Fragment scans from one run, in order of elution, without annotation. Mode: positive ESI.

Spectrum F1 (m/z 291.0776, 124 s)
mz	97.9023	115.9559	129.0920	133.0158	136.0725	147.0359	180.1040	189.0439	189.9230	192.0058	195.0548	204.1166	205.0211	221.0729	228.2027	248.0136	248.9837	251.0800	271.1940	289.0873	289.1523	291.0770
I(rel)	15	8	13	10	9	11	8	8	9	8	14	10	7	11	8	8	12	8	8	37	17	100

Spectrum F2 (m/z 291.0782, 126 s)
mz	145.0164	150.9663	151.0253	151.0892	159.0930	167.9737	172.0581	177.0432	185.0966	189.0393	201.0646	203.0607	217.0825	221.0714	231.0883	233.0412	248.0284	265.9062	271.0967	275.1703	287.1062	289.0911
I(rel)	6	6	12	6	6	9	5	6	5	6	6	6	6	6	6	5	6	6	6	6	7	100

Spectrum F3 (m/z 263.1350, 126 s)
mz	133.0723	135.0553	142.9758	150.9860	151.0459	163.0511	169.0474	173.1026	187.0738	202.0781	217.1128	229.2185	239.1487	252.0484	259.7176	261.1304	263.1361
I(rel)	1	1	1	1	2	3	1	2	2	2	2	1	2	1	1	100	45

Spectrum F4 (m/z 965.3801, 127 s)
mz	97.0257	113.0589	127.0382	127.0770	143.0689	145.0491	155.0660	163.0610	164.0073	178.0577	185.0821	203.0915	221.1024	222.1035	325.1082	383.1568	384.1647	441.1956	545.2121	603.2524	701.2713	765.3052
I(rel)	7	7	12	11	100	11	12	10	7	7	18	54	69	13	13	32	10	7	16	21	8	10

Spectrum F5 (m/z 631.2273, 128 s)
mz	113.0604	143.0691	175.0227	191.0535	199.0594	240.0713	249.0795	262.0746	305.0823	319.0714	321.1033	331.0728	402.1284	431.1590	440.1663	441.1739	481.9131	482.0930	521.1800	521.6917	539.1583	631.2341
I(rel)	8	14	14	9	9	8	8	9	11	11	20	16	14	9	9	8	9	8	15	8	9	100

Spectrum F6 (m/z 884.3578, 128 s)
mz	81.0349	85.0312	97.0287	113.0613	127.0384	143.0691	144.0740	145.0492	163.0606	167.0697	173.0755	185.0811	203.0919	221.1018	222.1101	279.1469	325.1044	383.1535	441.1937	545.2115	603.2449	765.3041
I(rel)	9	13	19	15	15	100	15	21	18	9	8	32	77	96	8	17	8	58	25	12	11	11

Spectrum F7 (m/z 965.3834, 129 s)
mz	97.0309	127.0428	143.0690	145.0518	163.0583	173.0733	185.0807	203.0893	204.0993	221.1014	222.1032	279.1448	325.1155	383.1525	384.1527	431.1575	441.1937	491.1815	493.7064	545.2127	768.3248	822.2970
I(rel)	15	13	100	19	17	13	37	95	34	93	25	12	23	54	21	16	22	15	11	11	15	11

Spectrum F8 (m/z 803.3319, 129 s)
mz	85.0298	97.0265	113.0567	127.0416	143.0699	144.0711	145.0545	155.0706	163.0418	185.0309	185.0785	203.0888	221.1005	222.1014	279.1467	280.1533	320.0829	383.1152	383.1542	441.2001	603.2522	644.0204
I(rel)	6	8	28	13	90	8	12	11	6	14	17	37	100	7	31	8	6	7	32	16	12	8

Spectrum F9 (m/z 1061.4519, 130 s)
mz	85.0271	97.0249	113.0602	127.0365	143.0681	145.0482	155.0699	185.0816	186.0871	203.0643	203.0909	221.1008	222.1020	279.1448	280.1488	281.1428	383.1564	441.1910	603.2502	661.2891	662.3003	863.3127
I(rel)	17	33	21	13	100	17	17	55	12	15	61	51	15	53	20	13	21	49	21	17	13	12

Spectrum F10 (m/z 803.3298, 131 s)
mz	85.0272	97.0274	113.0592	127.0405	127.0749	143.0699	144.0702	145.0492	163.0585	185.0805	203.0909	204.0966	221.1013	222.1043	279.1443	325.1105	383.1566	384.1543	441.1960	442.2000	545.2044	603.2532
I(rel)	8	16	12	7	7	100	7	13	8	29	66	12	92	13	25	13	52	6	34	7	7	12

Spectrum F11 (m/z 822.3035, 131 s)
mz	145.0458	185.0786	203.0955	240.0765	259.0404	292.0792	301.0823	305.0558	321.1036	337.0857	383.1520	402.1272	431.6512	460.1719	463.1775	492.6543	521.1615	541.1957	631.7359	732.2640	805.2924	822.3032
I(rel)	15	11	20	13	14	10	9	11	10	11	9	10	12	15	19	9	11	12	12	11	9	100

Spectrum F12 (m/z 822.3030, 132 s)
mz	127.0708	143.0707	185.0821	203.0905	221.1020	240.0711	259.0464	275.0359	337.0743	350.1021	374.3957	383.1468	383.1786	431.1610	439.1239	460.6757	512.6680	541.2018	712.2650	732.2766	732.7693	822.3054
I(rel)	6	25	5	14	21	5	9	7	6	5	5	6	5	8	5	5	5	13	6	10	6	100

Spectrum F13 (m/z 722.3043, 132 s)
mz	97.0306	109.0292	113.0582	127.0369	143.0703	144.0755	145.0497	163.0590	179.1013	185.0810	203.0914	204.0992	221.1029	222.1015	223.1133	266.0544	279.1433	280.1520	294.0038	383.1114	383.1593	441.2044
I(rel)	6	5	4	5	100	10	15	8	5	19	64	5	37	6	4	4	26	6	4	4	21	21

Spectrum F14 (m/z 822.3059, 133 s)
mz	143.0684	229.0631	240.0733	243.0812	259.0577	289.9153	321.0690	321.1049	350.1222	367.0356	383.1602	431.1446	441.2040	512.1755	521.1867	521.6929	541.6968	625.2548	631.7511	712.2624	732.7764	822.3080
I(rel)	21	15	40	16	17	14	13	20	26	13	29	14	15	21	40	21	16	15	14	31	23	100

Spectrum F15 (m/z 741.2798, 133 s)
mz	81.0703	117.0525	143.0694	145.0539	161.0157	182.9997	190.0473	196.0512	240.0767	249.0804	259.0511	269.0972	279.1020	321.1065	323.0960	330.1075	432.1856	437.1309	440.1516	638.1246	732.2767	741.2797
I(rel)	7	7	10	9	8	8	7	7	15	12	7	6	9	15	7	14	8	9	12	8	7	100

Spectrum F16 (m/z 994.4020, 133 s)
mz	85.0277	127.0384	143.0700	144.0715	145.0489	173.0736	185.0811	203.0911	205.0950	221.1005	222.1043	279.1452	325.1195	383.1571	384.1606	412.1677	441.1950	442.2032	545.2033	546.2057	604.2555	765.2958
I(rel)	14	15	100	8	19	8	25	66	7	83	12	25	8	38	10	8	29	11	8	8	14	8

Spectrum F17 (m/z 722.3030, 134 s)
mz	85.0262	97.0283	103.0389	113.0614	117.0528	127.0401	127.0752	143.0707	144.0745	145.0497	155.0726	163.0589	185.0812	203.0917	204.0943	221.1031	222.1130	279.1432	325.1177	330.1075	383.1580	441.1969
I(rel)	8	21	4	6	7	4	6	100	7	10	4	6	22	55	4	44	10	21	6	5	10	20

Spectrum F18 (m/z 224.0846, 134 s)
mz	87.0435	124.0748	133.0617	134.0643	147.0643	151.9372	155.9727	160.1092	163.1008	165.0365	165.0526	179.0871	181.0283	181.9810	182.0054	182.0379	183.0424	184.0303	191.0893	192.0374	208.0619	224.0830
I(rel)	3	4	17	3	2	2	2	2	2	9	5	2	29	2	2	100	2	2	2	2	7	16

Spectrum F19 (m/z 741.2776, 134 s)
mz	127.0348	185.0770	221.1008	240.0834	249.0779	279.1532	301.0940	321.1050	337.0785	349.7968	350.1251	440.0862	460.1001	460.6739	469.6902	521.1883	541.2093	603.2429	631.2291	651.7394	652.2481	741.2756
I(rel)	13	10	20	9	13	9	11	31	13	11	13	9	9	10	21	14	17	10	16	12	9	100

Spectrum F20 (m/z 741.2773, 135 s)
mz	143.0681	199.0533	201.0089	235.0522	317.0880	319.0710	320.0699	321.1065	350.1288	400.1333	423.1518	431.1524	440.1548	441.4172	460.1814	460.6765	542.1987	543.1525	631.2233	651.2473	739.1741	741.2786
I(rel)	12	10	11	15	11	11	9	25	18	12	9	17	17	9	11	12	14	12	9	15	11	100

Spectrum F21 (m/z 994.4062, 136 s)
mz	85.0260	97.0283	127.0387	143.0707	144.0727	145.0492	155.0697	163.0603	173.0811	185.0807	203.0907	204.0959	221.1013	279.1436	325.1205	383.1555	441.1978	545.2125	603.2397	604.2515	765.3096	823.3398
I(rel)	10	15	8	84	14	25	10	8	7	26	39	8	100	10	9	43	30	15	10	8	9	7

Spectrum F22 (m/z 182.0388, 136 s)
mz	95.9685	97.9672	102.9923	111.9682	133.0587	141.9594	152.9459	159.9739	165.0323	167.0335	167.0936	182.0365
I(rel)	6	4	5	4	9	5	4	8	17	5	6	100

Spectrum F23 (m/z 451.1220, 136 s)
mz	83.0491	112.0458	136.9271	142.9369	157.1047	191.0891	221.0970	223.0547	227.1625	309.1367	310.1875	331.1752	346.8098	363.6771	367.0736	371.1598	421.4427	421.6648	426.9908	448.1942	449.1916	451.1238
I(rel)	3	4	3	8	4	4	6	4	6	4	5	8	6	4	5	11	5	5	4	4	11	100

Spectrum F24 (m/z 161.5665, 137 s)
mz	75.9815	99.9713	100.0322	100.9913	102.0236	113.0324	116.9669	118.0405	126.0432	127.0322	128.0422	131.1316	138.9897	139.0540	145.0143	148.0574	149.0600
I(rel)	6	5	9	5	6	6	9	9	78	9	6	8	5	85	24	100	16

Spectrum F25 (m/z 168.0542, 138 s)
mz	84.9605	99.9631	101.9599	109.0621	119.0361	121.0240	126.0428	126.9827	133.0328	135.0503	137.0159	139.0523	140.0528	142.0404	143.9972	146.0015	146.0435	147.0354	148.0567	155.0489	165.8698	168.0543
I(rel)	2	1	2	2	1	1	4	2	3	4	1	13	2	3	1	1	5	2	11	6	2	100

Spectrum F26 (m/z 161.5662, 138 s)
mz	87.0435	113.0346	118.9996	126.0435	135.0479	138.0545	139.0517	139.9832	145.0174	148.0565
I(rel)	9	11	16	100	24	13	92	10	19	41

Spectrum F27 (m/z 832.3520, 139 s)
mz	97.0266	103.0399	111.0439	113.0599	117.0576	127.0400	143.0683	144.0688	145.0493	185.0803	203.0913	221.1014	261.1260	279.1451	280.1523	383.1469	384.1584	441.2018	442.2007	499.2348	823.3328	830.2853
I(rel)	18	7	6	14	6	10	100	8	18	38	61	89	6	46	7	15	6	51	18	6	7	8

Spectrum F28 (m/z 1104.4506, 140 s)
mz	97.0281	143.0696	145.0483	173.0836	185.0804	203.0916	221.1030	261.1380	279.1415	280.1428	325.1164	347.1394	383.1555	385.1539	441.1987	442.2016	522.2202	603.2400	765.3109	823.3447	869.3346	985.3905
I(rel)	25	100	20	11	32	91	91	8	32	10	16	8	49	12	40	14	10	16	10	18	7	8

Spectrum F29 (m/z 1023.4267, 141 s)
mz	97.0268	113.0581	127.0382	143.0699	144.0787	145.0484	155.0734	163.0597	185.0816	203.0927	204.0922	221.1021	222.1103	243.1217	261.1332	279.1415	280.1466	383.1583	384.1676	441.1968	442.2078	603.2494
I(rel)	16	10	15	100	11	7	10	16	33	45	10	71	7	10	8	18	6	28	7	27	20	9

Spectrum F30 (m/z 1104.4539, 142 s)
mz	97.0279	113.0610	143.0698	145.0502	163.0631	185.0805	203.0920	204.0910	221.1000	279.1447	321.1001	325.1160	383.1512	384.1543	441.2014	442.2068	493.2236	499.2462	532.6523	545.1996	603.2564	985.4030
I(rel)	14	8	100	17	10	35	52	8	89	35	11	16	20	8	19	16	9	14	9	10	16	10

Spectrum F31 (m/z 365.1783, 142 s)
mz	169.0727	171.0957	173.0793	176.0549	187.0843	189.0495	195.1118	196.0030	230.0976	231.0575	249.1357	259.1100	277.1179	347.0588	347.1712	348.1650	349.1449	350.6967	358.9625	363.1660	363.6707	365.1787
I(rel)	6	9	6	5	6	5	6	8	6	8	6	5	9	6	68	8	5	6	8	57	7	100

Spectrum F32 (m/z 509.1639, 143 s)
mz	127.0367	135.0802	146.0704	170.0938	187.1153	201.0882	207.0037	240.0753	265.0984	286.0888	289.0231	300.2230	347.1785	351.1086	385.1574	430.1731	463.1988	482.6772	489.1816	491.1536	507.1358	509.1654
I(rel)	7	10	9	9	8	9	7	7	10	10	14	9	11	8	7	9	7	9	7	8	9	100

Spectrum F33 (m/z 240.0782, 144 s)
mz	89.0364	89.0593	118.0605	119.0569	129.0574	133.0629	133.0855	134.0667	165.0539	179.1421	198.0344	199.0369	206.1190	223.0909	224.0585	231.0882	240.0791
I(rel)	2	3	5	2	2	48	3	2	3	2	20	2	2	2	2	2	100

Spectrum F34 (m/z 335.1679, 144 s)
mz	108.0423	159.0351	174.9684	177.1050	178.0182	200.1036	215.0729	217.0921	227.2004	247.0317	255.1250	266.1430	277.0945	297.1180	303.1430	307.9465	316.1369	331.2124	332.1273	333.1007	333.1523	335.1670
I(rel)	4	7	6	6	6	4	7	5	6	7	5	6	7	4	22	4	4	4	4	4	12	100

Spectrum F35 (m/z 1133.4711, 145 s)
mz	85.0281	97.0270	143.0681	144.0745	145.0455	153.0544	203.0945	221.1016	254.0409	279.1504	319.0723	383.1568	441.2043	442.2086	449.0647	545.2308	661.2960	661.8201	727.1936	850.8400	985.4291	1043.4459
I(rel)	19	11	100	26	10	10	43	60	12	17	11	33	38	18	9	13	21	10	10	10	10	12

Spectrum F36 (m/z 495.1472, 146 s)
mz	89.0599	153.0282	183.0783	189.0462	199.0909	255.0638	306.9767	308.1104	317.0468	317.1419	325.1982	362.1935	375.2025	377.1863	412.1346	414.2118	415.1869	465.7484	481.2179	493.2154	493.2758	495.1491
I(rel)	4	4	7	5	10	9	5	5	6	5	6	6	14	5	4	4	6	7	7	12	6	100

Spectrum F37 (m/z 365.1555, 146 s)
mz	125.0693	145.0189	155.1122	162.0895	181.0405	193.0114	194.1221	231.0788	274.0138	286.1039	291.1505	303.1073	307.1687	317.0623	317.1010	319.1301	321.1216	331.1402	348.1637	353.0173	363.1621	365.1566
I(rel)	1	2	1	1	1	2	1	1	2	1	1	1	1	1	1	2	3	1	1	1	20	100

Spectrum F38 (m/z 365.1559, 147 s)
mz	305.1568	306.1606	321.1170	363.1629	365.1571
I(rel)	14	4	1	100	52

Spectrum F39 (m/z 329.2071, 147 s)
mz	87.0435	89.0593	90.0626	107.0695	131.0705	133.0854	134.0889	177.1116	178.1151	195.1222	221.1387	222.1468	239.1491	283.1747	284.1796	309.1896	327.2014	329.2055
I(rel)	3	85	5	3	1	100	9	37	5	3	7	1	6	6	1	1	94	4

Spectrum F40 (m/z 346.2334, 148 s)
mz	89.0594	90.0616	107.0700	133.0856	134.0890	177.1117	178.1158	183.0774	221.1371	222.1387	239.1487	283.1753	327.2011	328.2049	329.2056	344.2272
I(rel)	45	3	1	46	5	16	3	7	6	1	3	3	100	30	4	6

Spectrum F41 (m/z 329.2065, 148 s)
mz	87.0425	89.0592	90.0630	107.0696	131.0698	133.0855	134.0888	135.0957	177.1122	178.1144	195.1225	221.1376	222.1405	239.1480	283.1745	284.1793	309.1927	327.2008	329.2068
I(rel)	2	100	6	3	1	100	10	1	42	6	2	8	2	8	8	1	2	93	4

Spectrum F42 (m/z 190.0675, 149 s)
mz	110.0353	113.0349	117.0388	126.0407	135.0392	139.0514	140.0594	148.0572	152.0556	161.0656	164.0281	166.0570	168.0583	169.0024	176.1115	179.0026	181.0391	188.0910	190.0671
I(rel)	3	2	6	5	2	19	1	10	3	35	2	2	6	2	2	2	3	3	100

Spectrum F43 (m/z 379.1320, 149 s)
mz	141.0950	145.0160	177.0428	185.0168	189.0392	195.0612	196.0662	207.0529	221.0738	249.0498	251.0799	265.0995	277.0917	291.0905	291.1185	295.1054	313.7929	319.1353	321.1215	361.1197	377.1410	379.1331
I(rel)	2	4	3	2	3	2	2	6	2	2	4	5	7	2	2	2	3	16	3	2	70	100

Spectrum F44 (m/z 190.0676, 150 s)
mz	104.0097	126.0434	135.0502	135.1147	139.0503	145.0118	148.0534	160.9488	161.0643	163.0287	167.9664	168.0547	171.0324	181.0414	190.0682
I(rel)	3	19	9	2	17	4	6	2	59	3	3	5	7	3	100

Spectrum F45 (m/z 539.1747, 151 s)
mz	84.0423	87.0441	151.0323	195.0714	239.0871	240.0256	252.0638	305.1457	325.1249	328.0965	330.0740	419.2248	420.2281	434.0866	437.2264	439.2331	500.4950	519.2336	536.1811	537.1922	537.2655	539.1739
I(rel)	2	2	2	2	3	2	2	2	2	2	3	12	5	3	3	2	2	2	3	3	3	100

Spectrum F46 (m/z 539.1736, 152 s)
mz	104.9091	112.9691	140.0713	184.0986	195.0624	200.0743	209.0215	223.0582	239.0925	283.1030	297.9240	344.9770	349.1620	419.2219	420.2269	453.2015	459.2092	474.2308	524.2483	537.1526	537.2535	539.1745
I(rel)	2	2	2	2	2	2	2	2	2	2	2	2	2	16	3	2	2	1	2	3	3	100

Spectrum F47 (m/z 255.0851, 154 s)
mz	81.0393	112.0884	135.1227	171.0047	173.1290	174.0281	178.0049	180.0668	188.0438	191.0674	220.9698	221.9777	222.9826	223.9809	225.0573	226.0643	230.0218	232.9711	238.1076	240.0720	252.0446	255.0838
I(rel)	9	13	10	10	10	10	10	28	9	10	21	35	29	11	100	25	10	10	12	9	11	35

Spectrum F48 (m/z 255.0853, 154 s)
mz	110.0459	137.0951	158.0117	158.0353	159.0441	174.0274	180.0659	187.0470	196.0492	203.0644	209.0434	210.0779	212.0689	220.9702	221.9783	222.9792	225.0565	226.0568	232.9735	234.0627	239.0709	255.0846
I(rel)	5	8	4	6	5	6	38	11	5	7	7	4	16	7	40	5	100	19	7	14	5	19

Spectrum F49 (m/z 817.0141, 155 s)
mz	221.0190	223.0227	238.9875	240.9823	309.0079	317.0003	400.6552	416.9944	417.4882	417.9852	418.5045	419.0029	420.0076	420.9382	421.0012	421.2622	422.0049	422.9977	423.1467	424.0048	616.5021	618.2555
I(rel)	6	3	8	6	3	4	3	9	5	6	4	100	18	3	98	3	8	19	3	3	4	3

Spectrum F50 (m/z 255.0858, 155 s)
mz	111.0544	164.0542	174.0242	178.0071	180.0679	181.0673	187.0485	196.0496	203.0616	209.0440	212.0697	220.9695	221.9787	222.9801	223.9736	225.0575	226.0551	233.9776	234.0613	239.0721	253.0004	255.0851
I(rel)	4	6	5	6	30	4	8	4	7	11	19	9	37	5	5	100	14	8	8	8	7	23

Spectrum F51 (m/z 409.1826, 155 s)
mz	83.0497	119.0058	121.0634	175.0224	198.9869	212.0612	213.0811	251.0835	277.0981	277.1189	295.1195	298.8800	303.0965	305.0964	321.1158	359.8057	364.1677	391.1957	395.1452	401.9464	407.1877	409.1841
I(rel)	1	1	1	1	1	1	1	2	1	1	1	1	1	1	1	1	1	1	1	1	19	100

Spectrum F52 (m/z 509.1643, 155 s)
mz	220.9719	221.9753	252.9974	254.9933	279.0146	282.0436	300.0489	314.0194	314.0690	346.0433	347.0488	391.0998	406.1005	422.1179	423.1258	424.1270	425.1229	465.1740	466.1854	467.1698	477.1435	509.1597
I(rel)	47	14	25	8	13	10	9	33	10	31	7	10	7	33	78	16	8	100	10	15	10	30

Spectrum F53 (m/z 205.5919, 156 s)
mz	126.0474	135.0525	139.0503	145.0190	148.0567	161.0635	163.0263	181.0385	183.0770	189.0438
I(rel)	4	4	21	5	14	40	21	5	100	11

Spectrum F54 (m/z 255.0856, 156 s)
mz	111.0547	164.0536	174.0235	180.0688	181.0690	187.0497	196.0524	203.0628	204.0593	209.0457	210.0784	212.0650	220.9740	221.9780	222.9808	225.0572	226.0569	233.9767	234.0613	239.0748	252.9996	255.0832
I(rel)	4	8	7	27	4	11	5	12	4	7	5	11	7	36	4	100	12	6	12	11	6	25

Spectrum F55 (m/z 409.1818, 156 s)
mz	349.1829	350.1942	407.1889	409.1833
I(rel)	13	1	100	46

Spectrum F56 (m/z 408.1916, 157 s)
mz	349.1833	350.1866	408.1918
I(rel)	51	8	100

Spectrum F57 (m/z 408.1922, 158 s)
mz	349.1836	350.1880	408.1923
I(rel)	47	7	100

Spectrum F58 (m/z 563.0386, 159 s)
mz	137.0446	178.8793	240.1553	271.0316	278.1266	293.0137	293.1447	294.0152	295.0097	297.0081	311.0242	334.0336	350.9307	402.4864	452.0247	481.2633	482.2658	483.1259	492.6001	507.7150	515.9761	548.1133
I(rel)	3	2	3	5	3	100	2	17	6	2	3	2	3	4	4	29	5	2	3	2	3	2

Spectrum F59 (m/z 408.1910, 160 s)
mz	155.0653	172.1056	185.1068	192.1022	218.8580	263.0809	289.1465	294.0815	305.1575	335.1636	338.0486	349.1802	350.1861	406.1577	408.1923
I(rel)	2	4	2	2	2	3	3	2	2	2	2	43	9	3	100

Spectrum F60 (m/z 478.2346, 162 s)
mz	117.0905	133.0822	165.0892	180.0704	203.9488	205.0657	246.0788	279.1436	285.1381	291.0008	299.0908	321.1089	329.9931	332.1136	344.1810	347.1386	348.1318	370.4148	416.2575	433.1892	476.1964	478.2324
I(rel)	8	16	9	15	8	9	13	9	11	9	9	8	13	11	10	9	9	13	8	8	16	100

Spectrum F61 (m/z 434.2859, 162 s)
mz	87.0432	89.0593	90.0632	131.0702	133.0856	134.0883	177.1117	178.1147	221.1375	227.1046	265.1636	283.1756	309.1927	327.2004	371.2292	415.2537	416.2570	417.2589	432.2804	434.2858
I(rel)	2	35	2	1	42	2	19	1	6	7	3	1	1	3	4	100	21	5	33	2

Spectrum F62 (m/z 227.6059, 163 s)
mz	117.0360	126.0439	139.0510	145.0155	152.0581	161.0643	163.0266	174.0723	180.0997	181.0372	183.0768	189.0442	196.0827	205.0405	205.0914	207.0531	225.0636
I(rel)	4	10	20	16	5	75	22	8	4	12	41	21	6	5	100	66	7

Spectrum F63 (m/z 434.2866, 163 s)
mz	87.0436	89.0593	90.0626	107.0698	131.0701	133.0854	134.0892	177.1121	178.1145	221.1386	227.1043	239.1485	265.1643	283.1754	309.1931	327.2006	371.2273	415.2538	416.2578	417.2590	432.2804	434.2859
I(rel)	2	37	1	1	1	37	3	19	1	6	11	1	3	2	2	3	4	100	21	5	33	2

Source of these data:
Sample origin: Homo sapiens
Mass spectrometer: maXis impact HD
Study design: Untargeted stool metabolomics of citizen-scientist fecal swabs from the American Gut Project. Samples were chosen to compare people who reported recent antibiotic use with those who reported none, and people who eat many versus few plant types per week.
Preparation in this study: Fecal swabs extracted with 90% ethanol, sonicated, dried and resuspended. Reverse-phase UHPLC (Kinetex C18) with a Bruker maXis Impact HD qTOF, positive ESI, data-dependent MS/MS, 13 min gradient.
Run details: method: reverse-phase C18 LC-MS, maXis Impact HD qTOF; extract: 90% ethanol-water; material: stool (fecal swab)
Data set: American Gut Phase 1 - Metabolomics
Keywords: human, stool, fecal, metabolome
Accession: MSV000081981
